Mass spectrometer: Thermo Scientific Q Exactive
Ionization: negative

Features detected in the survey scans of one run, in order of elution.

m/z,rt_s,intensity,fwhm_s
197.958,65,1.7e5,15
258.975,65,1.5e5,16
302.928,65,1.4e5,14
241.001,65,1.0e5,15
330.918,65,8.9e4,16
344.974,65,8.7e4,15
223.028,65,8.2e4,10
356.915,65,5.5e4,12
130.060,65,4.7e4,10
239.059,65,1.7e5,10
206.942,65,1.1e5,15
276.977,65,7.1e4,16
125.097,65,7.0e4,24
416.021,65,6.4e4,10
225.062,65,4.4e4,12
165.040,66,7.6e4,10
424.912,66,4.8e4,12
301.931,67,7.0e4,14
379.908,67,5.3e4,18
343.978,67,4.3e4,14
120.987,67,5.2e4,5
114.897,67,4.9e4,7
171.831,69,1.0e5,5
380.905,69,1.0e5,17
222.990,71,8.5e4,17
276.931,73,2.4e5,16
300.968,73,1.8e5,16
312.908,73,9.0e4,15
275.935,73,5.4e4,16
95.952,74,5.6e4,62
258.921,74,1.6e5,16
286.912,74,5.4e4,8
114.976,74,4.8e4,3
440.871,75,4.2e4,30
135.045,78,9.3e4,22
124.984,79,4.3e5,5
146.966,79,4.2e5,11
85.004,79,2.8e5,4
103.015,79,2.6e5,3
183.037,79,1.8e5,5
357.937,79,1.1e5,12
224.803,79,7.4e4,25
248.893,79,6.3e4,4
196.852,79,6.0e4,4
279.960,79,5.7e4,5
261.950,79,4.2e4,5
339.927,80,2.1e5,13
356.171,80,1.8e5,43
221.874,80,1.2e5,4
136.863,80,1.0e5,38
194.855,80,9.5e4,20
304.085,80,7.5e4,5
417.904,80,5.5e4,21
223.872,80,5.3e4,3
338.930,80,5.1e4,13
303.997,80,4.7e4,18
134.096,83,4.7e4,7
171.831,83,8.7e4,5
119.035,83,5.1e4,72
159.886,85,5.3e4,10
133.998,85,4.3e4,9
221.874,87,1.2e5,5
171.831,87,8.9e4,9
278.000,89,1.3e5,45
237.950,89,4.9e4,37
236.953,93,8.8e4,73
171.831,96,8.2e4,6
335.902,98,4.4e4,93
336.898,100,1.6e5,95
313.931,101,9.2e4,40
171.831,102,7.0e4,5
156.990,106,8.0e4,72
102.056,106,1.4e5,59
113.035,106,5.6e4,84
171.831,108,7.0e4,9
286.912,108,8.2e4,46
250.981,112,9.4e4,51
209.934,112,5.7e4,48
254.882,112,5.0e4,56
210.931,113,2.2e5,50
148.906,113,6.4e4,29
232.924,115,7.0e4,48
252.884,115,4.9e4,56
298.943,117,1.7e5,8
80.916,117,1.1e5,66
173.957,117,5.6e4,55
100.946,118,4.6e4,10
489.277,119,2.3e5,9
98.949,119,1.5e5,10
473.282,122,7.5e4,9
265.147,123,4.9e5,9
98.956,123,4.5e4,11
218.979,123,1.2e5,9
200.986,123,1.0e5,11
187.007,123,9.1e4,9
439.112,123,5.5e4,7
547.282,123,5.1e4,7
215.997,123,4.3e4,10
339.199,124,3.1e5,8
250.144,124,1.7e5,9
328.065,124,5.8e4,7
499.149,124,5.7e4,8
172.991,125,1.4e5,9
146.908,125,3.0e5,26
297.153,125,2.6e5,8
148.906,125,1.4e5,26
158.987,125,5.5e4,11
489.101,126,4.9e4,9
283.110,127,1.2e5,7
156.012,129,8.7e4,11
275.168,130,6.8e4,7
300.870,130,6.6e4,20
243.992,131,1.4e5,11
188.905,131,7.7e4,24
126.950,131,4.9e4,14
217.017,133,5.6e4,11
126.953,136,1.2e5,3
186.040,136,8.5e4,13
239.129,136,5.7e4,7
248.080,138,1.2e5,5
126.859,140,4.5e4,19
196.994,140,2.1e5,73
181.017,140,9.0e4,6
272.883,140,7.2e4,20
194.905,141,2.8e5,49
137.024,141,8.4e4,11
271.228,141,7.3e4,5
82.954,142,1.5e5,8
367.358,142,1.1e5,6
118.918,142,1.0e5,13
769.501,142,6.0e4,6
195.905,142,4.2e4,25
246.007,142,2.8e5,13
365.342,142,5.0e4,6
84.951,143,5.5e4,9
327.233,144,1.2e5,5
101.061,144,1.7e5,56
339.326,144,1.0e5,6
303.232,145,2.5e5,9
96.977,145,8.3e4,21
73.029,146,2.4e5,67
91.022,146,9.2e4,3
297.279,146,9.2e4,5
76.970,146,2.8e5,22
343.285,146,2.7e5,6
182.045,146,1.4e5,2
379.252,147,2.8e5,5
567.535,147,1.5e5,5
146.966,147,1.3e5,3
100.022,147,4.2e4,34
329.248,147,4.2e4,6
329.269,147,4.6e4,6
371.076,148,6.4e4,4
150.056,148,4.2e4,15
91.022,148,4.8e5,2
279.232,148,4.8e5,5
539.503,148,3.2e5,4
256.104,148,1.4e5,6
284.419,148,9.6e4,6
138.056,148,8.8e4,11
177.996,148,7.5e4,7
156.998,148,6.2e4,37
209.129,148,6.0e4,6
138.953,148,5.9e4,22
393.241,148,4.8e4,5
351.220,149,4.5e5,5
182.045,149,3.8e5,9
253.217,149,9.3e4,6
968.222,149,6.7e4,6
301.238,149,6.6e4,5
72.009,149,5.5e4,83
511.472,150,4.5e5,5
894.203,150,1.1e5,8
283.114,150,1.0e5,7
774.590,150,7.3e4,6
187.097,150,4.8e4,5
309.170,150,4.6e4,6
915.597,150,7.1e4,8
171.012,150,4.7e4,7
875.534,150,4.4e4,3
337.898,150,4.3e4,11
254.030,151,8.6e4,5
163.040,151,7.2e4,6
891.529,151,5.9e4,5
155.027,151,5.5e4,27
120.020,151,4.7e4,31
115.076,151,1.6e5,68
149.024,151,1.3e5,6
820.185,151,1.2e5,6
74.990,151,1.2e5,6
669.530,151,1.1e5,6
773.587,151,1.1e5,7
164.972,151,7.8e4,9
711.447,151,6.5e4,5
823.738,151,5.3e4,4
529.070,151,5.1e4,5
299.201,152,4.4e5,5
251.013,152,1.7e5,8
339.927,152,1.2e5,14
746.167,152,1.2e5,6
